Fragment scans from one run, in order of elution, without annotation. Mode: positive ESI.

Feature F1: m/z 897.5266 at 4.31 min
m/z: 169.133 197.128 201.124 229.117 229.154 243.133 282.214 310.212 326.170 342.201 344.144 425.238 439.254 440.255 538.321 539.321 603.278 667.365 669.415 670.416 766.431 897.526
RA: 79.4 88.1 34.6 45.0 36.8 25.7 31.5 41.0 56.4 30.3 25.8 79.0 81.7 22.9 100.0 24.3 30.3 56.4 51.1 22.8 44.8 23.9

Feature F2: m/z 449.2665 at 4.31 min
m/z: 86.097 110.072 120.080 129.103 132.099 137.077 156.099 159.087 169.132 173.127 183.114 185.162 197.127 201.123 202.126 213.156 229.158 233.189 245.133 310.212 327.210 439.254
RA: 42.6 21.9 74.4 43.7 19.5 21.1 26.5 19.9 100.0 20.7 16.5 19.1 47.9 87.0 20.7 18.2 16.4 72.6 15.5 22.7 18.5 21.0

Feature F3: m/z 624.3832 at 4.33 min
m/z: 393.971 477.990 540.006 558.017 622.031
RA: 3.0 5.5 10.5 4.2 100.0

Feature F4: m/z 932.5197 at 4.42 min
m/z: 157.134 185.128 217.133 242.150 245.127 298.212 342.181 410.207 507.259 508.261 509.265 932.521
RA: 4.0 6.8 3.0 4.3 3.5 5.0 3.1 6.7 100.0 33.8 5.9 11.0

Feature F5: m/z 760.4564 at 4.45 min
m/z: 86.096 120.081 155.083 159.089 169.092 183.151 185.166 197.130 199.102 227.173 229.154 244.131 245.184 263.137 268.165 286.143 383.262 399.259 400.261 480.232 514.304 760.456
RA: 13.4 12.6 34.8 12.7 13.3 19.9 13.1 13.3 12.5 18.0 52.4 25.2 24.5 24.2 60.1 15.3 19.6 100.0 32.5 12.8 13.0 20.9

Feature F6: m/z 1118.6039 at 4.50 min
m/z: 286.138 343.160 362.170 428.245 447.252 456.242 475.255 513.262 530.315 532.277 571.272 589.294 603.311 620.290 644.361 674.384 702.378 817.409 874.433 987.512 988.511 1118.603
RA: 21.1 22.9 19.8 14.9 14.1 24.7 17.6 21.5 14.3 16.4 18.0 22.2 13.9 24.5 27.0 19.8 24.7 14.5 20.2 36.0 21.7 100.0

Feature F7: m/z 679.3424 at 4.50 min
m/z: 120.081 130.066 132.082 143.044 159.091 187.087 211.143 219.148 229.155 231.169 247.111 247.144 256.106 274.118 275.120 284.102 302.112 303.116 304.117 332.123 449.179 450.183
RA: 16.8 4.4 6.8 12.6 6.4 10.8 4.3 19.0 3.7 5.7 4.0 14.1 5.3 50.6 7.8 16.1 100.0 15.2 3.8 7.2 35.7 11.8

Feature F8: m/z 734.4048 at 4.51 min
m/z: 86.097 120.081 183.112 200.139 201.123 202.126 219.148 228.134 229.118 230.119 269.184 279.168 297.179 341.218 342.202 343.161 362.170 393.210 456.242 457.248 541.331 569.327
RA: 17.4 24.4 11.3 63.6 85.4 13.1 24.8 70.7 100.0 10.4 10.9 15.9 16.8 12.2 38.1 12.4 14.1 13.4 52.7 10.8 10.8 35.2

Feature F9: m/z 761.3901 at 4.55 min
m/z: 84.084 155.082 183.146 189.040 199.143 215.137 217.124 227.102 229.153 244.125 272.114 273.119 326.205 345.127 402.180 432.158 433.163 434.156 503.234 531.229 532.232 630.290
RA: 11.3 10.2 17.9 38.6 10.6 8.9 9.6 10.1 13.2 11.2 63.4 21.8 12.5 28.8 12.5 100.0 25.0 20.4 15.2 55.3 28.3 16.7

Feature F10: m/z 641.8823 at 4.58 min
m/z: 129.102 169.132 170.138 197.129 201.124 202.125 228.169 229.118 257.196 259.092 260.196 326.168 327.173 388.288 455.211 462.275 471.245 527.829 528.327 528.828 568.294 641.881
RA: 32.8 60.4 11.8 30.4 100.0 12.4 11.0 27.0 19.6 11.5 16.2 24.9 11.1 16.3 31.7 13.7 12.8 46.5 26.4 16.5 18.4 13.7

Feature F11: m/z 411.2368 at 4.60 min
m/z: 102.057 110.071 120.082 129.104 130.066 142.061 166.104 182.083 196.086 197.096 198.098 213.086 236.117 237.138 252.148 253.152 266.165 270.136 298.150 365.233 407.273 411.236
RA: 11.4 23.2 15.7 17.2 8.7 8.2 8.2 12.0 11.7 31.3 10.9 9.7 15.4 10.1 100.0 16.1 16.6 8.9 25.0 10.6 8.4 75.5

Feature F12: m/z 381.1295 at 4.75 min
m/z: 86.095 110.070 120.081 124.990 127.055 129.102 130.086 139.089 144.064 151.088 156.076 180.067 196.086 197.137 198.120 199.073 263.079 277.203 290.017 295.204 340.150 381.129
RA: 6.4 7.4 7.9 3.7 5.1 5.9 4.1 5.0 7.8 3.7 7.5 5.0 4.8 5.3 6.0 5.0 11.0 4.2 4.0 6.0 4.0 100.0

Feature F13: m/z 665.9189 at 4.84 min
m/z: 86.097 110.071 173.092 183.150 184.155 185.166 187.108 211.144 213.159 215.103 272.163 308.193 310.209 328.186 329.185 427.252 492.351 520.349 526.323 527.320 622.026 639.401
RA: 8.2 6.8 100.0 15.3 8.5 9.0 15.0 31.2 9.8 30.5 6.3 7.2 17.4 45.5 6.9 22.2 8.0 9.3 10.9 8.8 10.8 8.6

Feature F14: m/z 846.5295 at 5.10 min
m/z: 86.097 120.081 227.174 229.116 233.164 261.158 314.206 342.201 343.206 374.243 376.187 455.285 456.288 489.267 490.270 557.331 574.356 575.366 602.351 603.354 715.438 846.523
RA: 19.7 13.5 16.9 45.0 22.6 36.4 14.1 100.0 12.1 15.8 12.5 38.4 20.1 40.4 12.2 17.8 15.2 12.9 63.7 9.9 15.5 11.1

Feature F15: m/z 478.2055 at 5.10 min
m/z: 105.033 110.071 116.070 129.100 205.100 212.127 214.098 225.141 231.123 231.156 240.076 250.062 259.118 267.086 268.075 283.102 326.198 335.149 336.153 351.126 363.148 478.206
RA: 100.0 30.8 31.5 17.4 9.2 50.1 8.6 10.3 44.0 9.7 10.7 11.0 10.1 15.1 25.0 10.3 9.7 78.2 13.3 19.4 10.0 62.9

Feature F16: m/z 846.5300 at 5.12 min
m/z: 86.096 229.117 229.150 230.122 233.165 245.183 261.160 262.160 342.202 343.204 374.246 376.184 455.283 456.283 461.285 489.269 490.272 574.357 602.352 603.357 715.437 846.535
RA: 25.0 42.6 15.7 11.7 18.0 19.8 30.4 12.6 100.0 17.3 21.0 18.7 35.6 13.3 12.0 42.9 18.6 21.2 49.2 13.1 20.8 19.0

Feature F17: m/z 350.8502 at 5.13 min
m/z: 84.085 98.069 110.072 120.081 121.081 136.076 138.064 145.052 159.093 177.106 185.095 188.068 197.155 209.106 227.113 228.116 237.063 244.138 290.129 301.133 317.173 346.163
RA: 18.8 17.7 65.8 100.0 33.3 56.5 31.8 21.0 27.4 25.8 17.7 19.9 17.6 25.0 55.2 16.8 20.1 37.5 20.7 21.8 17.4 17.6

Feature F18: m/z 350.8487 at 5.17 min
m/z: 86.096 91.053 110.073 120.082 123.047 131.055 136.075 137.082 138.067 139.092 147.044 149.062 175.117 175.147 185.097 209.104 227.114 244.140 245.143 301.134 306.206 312.114
RA: 36.0 24.8 32.1 67.5 16.3 17.1 100.0 19.8 15.3 18.5 17.1 15.8 21.6 15.5 18.5 21.8 31.4 51.5 15.5 16.0 31.8 23.5

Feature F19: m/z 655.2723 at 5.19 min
m/z: 102.068 116.070 117.053 123.117 129.101 143.117 147.073 181.073 183.150 211.139 215.138 229.160 240.169 256.144 263.143 280.142 353.236 424.194 498.271 596.257 622.018 655.275
RA: 10.8 22.8 13.5 11.8 13.0 11.2 10.4 11.0 19.9 12.0 18.3 16.1 12.7 10.2 13.1 11.0 13.8 10.9 13.9 11.2 11.7 100.0

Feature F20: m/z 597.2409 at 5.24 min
m/z: 98.985 109.099 116.071 120.081 129.101 155.011 173.022 185.165 187.106 211.035 215.108 229.045 234.978 271.225 272.228 273.229 290.999 301.671 302.093 302.162 309.015 407.220
RA: 5.7 4.1 4.7 5.0 3.7 21.1 3.5 3.5 3.3 4.4 3.4 5.8 3.5 100.0 17.9 4.1 3.9 3.8 3.6 3.3 3.6 3.5

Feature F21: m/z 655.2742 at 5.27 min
m/z: 101.074 110.072 116.072 117.054 129.104 134.070 136.078 155.011 170.133 173.026 185.163 211.044 211.143 213.084 229.148 244.138 251.111 325.154 327.253 596.255 597.266 655.275
RA: 1.5 1.7 1.7 1.9 2.4 1.6 1.9 2.7 1.7 2.1 2.0 2.0 1.9 2.3 1.9 1.7 1.5 1.5 1.9 2.4 1.7 100.0

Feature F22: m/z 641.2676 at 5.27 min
m/z: 98.984 117.055 118.059 120.079 136.072 155.011 156.013 173.020 193.025 197.021 211.036 216.967 229.048 234.975 247.057 253.047 290.999 297.242 298.247 309.011 315.252 316.257
RA: 28.4 79.4 8.5 5.8 7.1 100.0 9.1 18.4 6.5 5.8 25.1 9.3 29.0 14.3 8.1 21.0 12.0 63.8 16.2 8.5 58.2 19.1

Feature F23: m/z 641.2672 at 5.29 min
m/z: 98.983 110.071 117.055 118.057 129.102 136.997 155.010 173.021 197.019 211.036 229.046 234.977 247.054 253.045 291.001 297.241 298.248 309.014 315.252 316.256 333.015 401.059
RA: 13.8 4.1 100.0 7.9 4.1 5.8 85.7 19.0 6.9 17.2 24.3 18.6 9.3 24.4 10.1 50.9 11.5 7.9 62.4 10.9 4.4 5.7

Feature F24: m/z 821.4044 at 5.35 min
m/z: 120.080 201.121 215.139 219.130 229.121 230.119 233.165 288.118 346.136 348.144 360.186 376.192 441.166 462.240 470.818 502.215 515.266 576.307 602.817 615.181 639.341 763.383
RA: 100.0 27.0 16.8 21.0 35.0 21.0 25.3 21.0 18.0 19.1 18.3 28.4 19.5 19.3 17.6 18.3 18.5 17.8 17.4 17.6 18.0 17.8

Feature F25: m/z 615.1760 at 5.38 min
m/z: 84.084 86.097 110.074 112.089 129.102 136.074 183.148 215.136 263.138 269.155 285.241 286.244 287.252 330.122 367.210 394.207 441.767 449.736 469.241 530.196 556.163 615.177
RA: 2.6 2.5 4.5 2.5 3.5 3.8 3.1 3.5 2.5 2.5 8.3 9.4 3.4 2.5 2.6 3.3 2.9 2.5 2.5 2.9 11.0 100.0

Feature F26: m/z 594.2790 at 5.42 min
m/z: 81.068 98.986 102.057 109.105 129.104 151.150 155.011 187.106 207.210 211.037 225.220 234.979 268.263 269.262 271.221 299.257 300.261 301.264 379.226 380.220 422.266 435.252
RA: 6.0 11.1 4.2 10.7 4.2 4.6 72.3 5.2 3.8 4.5 4.6 5.0 40.6 5.4 3.8 100.0 25.1 5.5 8.1 4.1 3.6 12.4

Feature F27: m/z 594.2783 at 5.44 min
m/z: 98.984 109.101 110.070 111.117 123.116 142.024 154.060 155.010 207.209 211.038 225.221 229.049 243.232 245.153 268.261 269.264 299.257 300.259 334.117 379.223 422.264 435.247
RA: 5.6 5.7 6.2 5.1 5.5 5.1 5.2 68.8 6.2 5.5 6.3 18.7 7.7 5.8 74.0 8.6 100.0 11.7 6.6 9.2 8.3 9.9

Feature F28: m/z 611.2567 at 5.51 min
m/z: 155.010 173.020 211.038 229.047 234.978 247.060 285.241 286.246 287.246 291.003 309.008
RA: 20.1 3.2 3.0 7.7 5.9 4.4 100.0 22.3 3.2 4.0 3.9

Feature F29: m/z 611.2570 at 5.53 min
m/z: 98.983 111.120 120.080 136.939 155.010 156.017 187.107 193.191 204.098 211.037 228.121 229.046 234.976 247.055 285.241 285.307 286.244 286.280 287.246 291.001 421.230 507.839
RA: 5.6 7.0 5.6 4.1 25.8 3.8 5.1 5.4 5.0 9.2 4.8 7.6 11.2 5.2 100.0 7.5 23.5 4.5 5.2 6.7 4.9 4.2

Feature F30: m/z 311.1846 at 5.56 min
m/z: 111.044 125.060 129.101 130.063 130.147 135.042 153.052 158.098 163.110 175.071 177.131 181.123 185.070 191.107 192.109 201.063 209.116 210.119 211.115 216.153 237.106 282.117
RA: 16.1 19.3 21.8 15.7 13.1 16.1 33.4 13.1 22.8 14.7 17.7 17.3 19.1 18.4 16.0 15.8 100.0 22.3 13.7 13.0 17.5 15.3

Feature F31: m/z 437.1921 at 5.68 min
m/z: 93.070 110.076 111.116 115.072 139.106 161.111 164.125 210.107 211.144 225.004 225.153 235.118 253.125 259.134 283.122 289.111 297.244 298.247 303.118 313.244 336.724 437.191
RA: 13.9 10.8 12.5 12.2 14.2 10.7 10.7 13.8 16.1 11.1 11.5 12.9 10.8 10.8 12.4 11.6 19.5 14.1 20.9 10.8 15.0 100.0

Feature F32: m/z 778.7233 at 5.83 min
m/z: 86.096 104.055 158.100 201.123 203.121 219.136 231.114 243.133 385.218 431.138 437.192 438.198 469.294 471.306 508.738 544.221 600.280 617.357 645.303 661.251 774.339 776.344
RA: 52.7 25.6 31.0 29.5 100.0 32.8 59.2 28.9 31.2 40.6 28.0 38.2 29.9 27.3 31.0 25.6 29.3 39.7 33.8 31.2 44.7 26.5

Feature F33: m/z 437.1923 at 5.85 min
m/z: 109.105 110.070 120.078 122.073 129.104 130.087 141.103 147.109 149.133 150.071 156.077 167.095 195.087 213.098 214.101 266.247 268.264 269.109 269.266 303.119 304.134 437.192
RA: 4.1 28.2 4.1 3.9 5.7 10.1 5.6 4.4 4.9 5.3 36.6 4.6 7.6 17.9 7.4 5.1 86.3 4.3 5.1 14.7 4.3 100.0

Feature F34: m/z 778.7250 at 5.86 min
m/z: 102.055 158.098 169.133 203.121 205.077 215.138 219.136 231.116 233.094 243.134 246.980 314.170 316.114 414.235 431.138 437.190 462.155 544.226 617.358 661.240 697.362 774.333
RA: 22.8 34.9 22.4 51.8 21.2 30.8 26.0 33.7 33.3 26.4 19.6 19.6 42.5 20.0 30.6 100.0 19.6 22.8 20.0 25.6 21.0 41.1

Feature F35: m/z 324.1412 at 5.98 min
m/z: 86.097 105.075 116.041 123.117 140.050 155.030 167.060 168.067 169.078 185.071 186.074 195.055 212.080 213.065 221.067 236.128 238.097 257.074 262.135 263.124 280.143 281.147
RA: 16.4 9.7 7.6 11.5 11.0 10.1 90.7 17.2 10.2 85.6 9.8 19.9 18.1 42.4 7.9 8.5 9.1 8.3 11.9 7.7 100.0 19.5

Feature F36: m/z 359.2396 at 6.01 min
m/z: 103.054 105.070 133.066 134.070 140.051 167.060 168.064 169.073 185.070 185.104 186.073 195.056 213.066 214.070 223.071 296.124 297.112 311.096 314.126 315.132 357.276 359.240
RA: 1.6 2.6 2.2 1.7 3.3 30.5 3.6 2.0 29.3 2.0 5.2 5.3 9.1 1.7 2.6 2.9 1.7 2.0 15.2 5.1 1.6 100.0

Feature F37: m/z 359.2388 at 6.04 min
m/z: 105.071 109.045 119.088 122.063 131.087 133.063 141.073 153.053 156.090 167.059 171.117 185.068 213.065 215.088 247.164 254.252 289.229 294.165 314.127 325.691 357.221 359.239
RA: 15.2 11.1 26.7 11.7 11.1 28.4 11.6 11.1 13.6 50.8 17.9 37.9 22.5 12.9 13.8 11.1 10.9 16.8 25.2 11.3 10.9 100.0

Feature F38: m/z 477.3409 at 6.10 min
m/z: 93.044 95.059 110.071 111.074 156.075 235.121 318.291 334.282 335.285 362.280 363.283
RA: 6.8 4.1 100.0 8.9 5.3 6.0 5.7 35.5 5.3 15.8 3.4

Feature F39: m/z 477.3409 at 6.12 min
m/z: 65.073 110.071 111.073 116.075 156.076 198.126 318.295 334.282 335.287 362.278 363.282 380.283
RA: 3.2 100.0 7.2 3.4 4.8 3.3 4.6 54.9 8.7 21.6 4.6 3.3

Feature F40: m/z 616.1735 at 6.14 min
m/z: 129.103 180.040 183.080 217.108 265.985 308.741 327.335 336.684 337.102 437.193 540.008 542.592 553.340 555.165 557.161 557.251 558.018 558.168 559.174 598.153 614.173 616.175
RA: 3.8 2.2 2.2 2.2 2.2 2.2 4.2 2.2 3.4 3.1 3.8 2.4 2.2 7.5 37.6 2.3 2.5 18.2 2.5 2.6 10.6 100.0

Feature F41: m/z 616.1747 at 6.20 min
m/z: 110.071 327.336 349.316 498.150 515.248 539.993 543.143 555.164 556.169 557.161 557.244 558.165 559.166 601.153 614.179 616.175
RA: 0.9 2.2 1.0 2.1 1.0 1.2 1.5 3.2 1.7 29.3 1.0 13.7 3.1 1.0 10.9 100.0

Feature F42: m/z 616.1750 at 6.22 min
m/z: 327.336 498.147 499.154 544.151 555.165 556.164 557.161 558.165 559.170 614.174 616.175
RA: 1.3 2.2 1.3 1.2 4.2 1.9 35.1 10.8 3.1 7.0 100.0

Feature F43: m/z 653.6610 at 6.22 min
m/z: 310.309 327.336 328.339 329.341 557.161 614.184 616.174 617.176
RA: 5.1 100.0 22.9 4.5 6.9 4.2 47.5 6.0

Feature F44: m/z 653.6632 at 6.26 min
m/z: 86.096 201.125 310.308 311.313 323.158 327.336 328.339 329.341 335.156 353.169 543.145 555.162 557.162 614.178 615.168 616.173 617.176 617.320
RA: 3.2 3.5 8.8 3.0 3.2 100.0 23.3 4.7 5.6 3.1 3.1 4.9 10.7 12.6 3.9 80.8 11.7 4.8

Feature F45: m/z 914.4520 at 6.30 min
m/z: 129.104 171.075 201.087 215.101 216.134 219.078 220.081 243.133 247.074 248.074 249.070 297.200 302.099 327.334 346.140 356.216 397.206 431.143 461.165 616.177 656.159 657.304
RA: 10.1 29.8 11.8 11.1 7.6 100.0 7.3 13.7 59.6 8.8 6.8 28.0 16.9 7.2 27.0 8.8 9.4 7.1 8.5 9.4 6.8 7.2

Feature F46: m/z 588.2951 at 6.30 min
m/z: 86.099 114.038 120.010 160.041 161.048 178.053 212.014 212.991 239.235 258.021 276.029 280.263 304.062 309.203 313.269 326.267 327.272 328.271 358.240 359.240 558.015 586.044
RA: 13.0 6.5 7.1 17.8 6.2 20.0 7.8 5.8 8.4 9.6 7.0 10.1 5.7 5.9 8.7 100.0 21.1 7.5 20.4 5.8 12.3 11.0

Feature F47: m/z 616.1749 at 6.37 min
m/z: 498.149 499.147 555.165 556.166 557.162 558.165 559.170 614.180 616.175
RA: 2.2 1.0 3.1 1.1 32.4 10.8 2.9 5.5 100.0

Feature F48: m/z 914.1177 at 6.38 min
m/z: 171.077 215.141 216.135 219.080 220.081 227.173 231.059 243.133 247.074 302.096 310.172 316.111 318.151 330.130 346.139 356.217 397.205 431.139 544.220 545.222 616.176 617.175
RA: 40.9 10.3 19.3 100.0 9.5 10.8 10.4 15.6 89.2 15.5 13.6 12.2 13.8 8.7 12.4 10.2 13.9 18.4 18.1 8.8 16.5 9.6

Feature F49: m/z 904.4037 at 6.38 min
m/z: 614.181 615.180 616.175 617.175 618.180
RA: 5.0 5.5 100.0 41.7 11.7

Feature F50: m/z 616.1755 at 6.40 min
m/z: 498.149 555.166 556.166 557.162 558.164 559.167 614.177 616.175
RA: 3.0 2.4 1.8 34.2 13.1 3.3 7.5 100.0

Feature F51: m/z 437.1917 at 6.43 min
m/z: 95.065 107.086 116.070 123.058 125.133 143.098 156.172 161.066 169.980 171.112 193.078 199.123 216.135 217.098 243.209 250.186 282.113 303.120 318.223 359.175 377.122 437.194
RA: 11.9 10.8 9.1 11.3 10.0 9.1 10.4 10.3 9.3 9.1 8.9 9.5 8.8 8.9 10.3 9.6 10.8 8.8 10.3 9.1 10.9 100.0

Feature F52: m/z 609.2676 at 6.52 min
m/z: 95.084 95.129 133.061 249.109 277.101 323.206 340.197 343.218 355.244 356.248 398.286 433.753 455.293 466.790 470.232 477.221 491.235 543.324 550.254 551.255 591.248 609.269
RA: 1.1 1.3 1.2 1.3 1.3 1.2 1.3 1.2 12.5 3.6 1.1 1.2 1.1 1.1 1.5 1.2 1.8 1.1 4.6 2.4 1.8 100.0

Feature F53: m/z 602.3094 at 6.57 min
m/z: 88.040 115.021 122.026 132.045 160.041 161.024 178.052 258.019 278.286 294.276 308.218 327.289 328.292 332.049 340.283 341.288 342.297 350.068 372.257 373.259 384.285 561.351
RA: 7.0 13.4 11.3 6.0 17.2 5.4 24.9 10.0 4.5 11.5 6.5 19.6 6.7 5.2 100.0 21.9 8.7 5.3 8.1 5.5 5.4 4.7

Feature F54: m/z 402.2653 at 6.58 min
m/z: 83.088 87.042 102.058 115.964 117.963 133.973 147.090 155.086 159.014 161.139 166.054 168.057 172.136 190.005 190.065 207.055 207.962 264.226 338.269 339.270 355.947 400.385
RA: 25.7 28.2 27.1 46.1 41.6 32.0 28.2 27.1 31.6 27.5 37.9 26.8 28.2 26.8 26.4 29.7 28.6 33.5 100.0 52.8 31.2 27.5

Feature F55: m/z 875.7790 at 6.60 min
m/z: 84.084 104.054 129.100 158.099 201.086 203.121 204.122 205.120 216.133 231.060 231.115 243.132 302.095 310.179 314.174 330.125 397.199 431.137 432.146 544.228 639.300 644.016
RA: 8.3 18.0 14.4 9.1 9.6 100.0 14.9 9.5 11.0 15.9 37.1 12.4 14.6 15.1 11.6 8.9 13.1 13.2 8.3 12.4 8.4 9.5

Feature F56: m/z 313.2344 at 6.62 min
m/z: 88.041 109.099 110.058 118.075 133.927 135.117 145.098 149.095 154.060 154.077 167.005 177.163 195.135 197.067 199.149 207.172 222.112 265.133 272.163 279.240 293.174 313.234
RA: 11.7 11.7 11.7 12.2 14.2 14.0 12.4 11.5 12.8 12.0 12.4 10.9 11.7 11.5 11.8 10.9 14.8 10.7 12.2 10.7 10.9 100.0

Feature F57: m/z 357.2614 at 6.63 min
m/z: 86.095 97.965 117.959 132.084 182.119 183.121 193.100 195.083 202.139 210.127 228.139 229.144 252.174 255.109 256.186 271.092 273.174 299.962 309.203 310.190 355.209 357.260
RA: 8.0 6.4 6.6 11.9 8.9 9.6 10.6 6.3 6.5 10.3 8.1 10.2 6.9 7.4 6.6 7.0 6.6 7.2 6.9 7.9 16.6 100.0

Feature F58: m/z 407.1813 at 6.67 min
m/z: 105.074 110.072 127.036 132.081 153.050 174.088 175.110 203.106 211.093 212.139 215.075 225.105 233.166 242.942 250.147 283.002 293.163 293.210 296.150 311.184 317.142 407.180
RA: 9.2 9.6 12.3 15.7 10.7 9.8 9.2 10.4 9.1 9.2 8.9 8.7 9.4 9.8 12.5 8.7 14.4 13.6 14.0 9.1 9.9 100.0

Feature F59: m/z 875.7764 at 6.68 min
m/z: 86.097 104.054 129.102 158.100 159.104 187.070 203.121 204.126 205.118 215.138 216.134 231.115 243.132 302.096 310.175 346.137 356.218 397.207 431.140 433.136 461.168 544.222
RA: 11.0 16.7 15.0 27.2 10.2 8.6 100.0 16.2 9.8 12.9 12.4 27.4 19.2 10.8 10.1 11.0 9.8 8.1 18.3 9.0 9.5 14.4

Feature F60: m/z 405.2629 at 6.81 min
m/z: 80.947 89.066 98.110 110.069 120.084 122.096 123.045 129.104 131.087 133.064 134.106 154.070 170.008 170.050 172.062 193.976 199.090 211.156 214.130 231.140 325.974 405.257
RA: 19.0 8.6 9.6 8.2 9.3 8.5 8.9 9.3 10.2 11.3 11.2 9.4 9.7 11.8 8.4 9.6 8.4 9.0 8.8 9.6 9.7 100.0

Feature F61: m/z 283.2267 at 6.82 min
m/z: 93.071 97.103 98.061 98.965 105.067 110.073 114.096 131.049 131.088 135.084 140.050 167.060 168.066 175.084 181.055 185.070 186.075 194.071 197.900 209.093 209.131 213.062
RA: 5.6 5.5 7.3 6.0 5.8 7.6 5.1 5.1 5.7 5.3 14.9 100.0 12.1 6.2 5.2 71.3 12.8 46.9 6.0 6.3 5.3 8.0

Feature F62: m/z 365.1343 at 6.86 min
m/z: 86.096 86.990 98.987 103.125 123.014 125.024 140.106 145.103 152.056 155.021 207.146 217.160 217.195 223.082 226.147 255.188 299.091 321.240 325.203 325.275 363.163 365.134
RA: 10.6 13.7 13.0 15.3 12.0 10.2 11.9 12.8 12.0 11.7 11.3 10.4 10.8 12.0 10.2 12.4 10.9 11.5 18.2 10.4 12.2 100.0

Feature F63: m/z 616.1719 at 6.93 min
m/z: 120.079 133.083 166.081 200.025 253.150 259.249 321.194 321.235 344.225 375.125 405.707 447.286 458.160 510.764 554.693 555.176 557.158 557.992 558.031 558.161 562.123 616.173
RA: 12.7 20.5 13.0 12.3 12.5 12.1 18.6 18.4 12.5 13.8 13.2 12.5 12.5 13.0 13.2 14.5 70.8 12.5 12.9 15.8 13.2 100.0

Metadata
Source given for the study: environmental samples
MS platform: maXis
Preparation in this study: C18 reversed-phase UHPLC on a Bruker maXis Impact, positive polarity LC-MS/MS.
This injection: setting: cave; material: bacterial isolate
Title: Cave Bacteria Metabolic Profiling
Tags: Cave Bacteria
